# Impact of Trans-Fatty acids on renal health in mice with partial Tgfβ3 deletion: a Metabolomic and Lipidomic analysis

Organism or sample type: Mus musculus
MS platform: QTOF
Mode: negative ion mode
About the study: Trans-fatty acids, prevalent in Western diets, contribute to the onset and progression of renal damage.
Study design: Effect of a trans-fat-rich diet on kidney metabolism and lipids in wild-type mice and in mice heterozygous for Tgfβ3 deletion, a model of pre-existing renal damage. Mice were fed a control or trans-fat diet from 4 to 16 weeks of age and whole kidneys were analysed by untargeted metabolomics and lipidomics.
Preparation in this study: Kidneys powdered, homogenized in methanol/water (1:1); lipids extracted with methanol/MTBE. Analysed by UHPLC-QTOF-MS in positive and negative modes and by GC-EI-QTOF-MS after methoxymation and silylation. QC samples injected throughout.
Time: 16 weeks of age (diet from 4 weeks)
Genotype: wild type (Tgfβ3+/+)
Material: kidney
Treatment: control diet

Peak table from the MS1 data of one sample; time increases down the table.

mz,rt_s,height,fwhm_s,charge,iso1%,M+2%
102.934,2261,1.4e3,85,-,-,-
218.885,2263,1.1e3,25,-,-,-
228.991,2265,1.3e3,117,-,-,-
158.981,2267,1.6e3,6,-,-,-
336.865,2268,1.1e3,11,-,-,-
207.920,2279,1.0e3,69,-,-,-
336.877,2280,1.0e3,13,-,-,-
235.925,2282,1.9e3,10,-,-,-
431.003,2285,1.3e3,9,-,-,-
152.995,2292,1.2e3,14,-,-,-
336.860,2299,1.2e3,47,-,-,-
158.981,2301,1.6e3,43,-,-,-
207.920,2303,1.1e3,52,-,-,-
225.002,2304,1.5e3,78,-,-,-
235.925,2313,1.9e3,45,-,-,-
152.995,2318,1.0e3,13,-,-,-
181.977,2319,1.2e3,22,-,-,-
154.991,2325,2.0e3,9,-,-,-
176.956,2327,1.1e3,8,-,-,-
239.905,2332,1.9e3,69,-,-,-
158.983,2332,1.5e3,18,-,-,-
152.994,2333,1.2e3,11,-,-,-
292.982,2334,1.0e3,4,-,-,-
158.980,2341,1.6e3,20,-,-,-
221.969,2346,1.2e3,9,-,-,-
218.885,2347,1.2e3,46,-,-,-
292.980,2348,1.1e3,12,-,-,-
158.983,2363,1.4e3,35,-,-,-
310.986,2376,1.1e3,14,-,-,-
152.994,2376,1.0e3,11,-,-,-
292.981,2385,1.1e3,17,-,-,-
235.925,2387,1.7e3,14,-,-,-
93.035,2392,2.9e3,9,-,-,-
92.027,2393,1.7e3,9,-,-,-
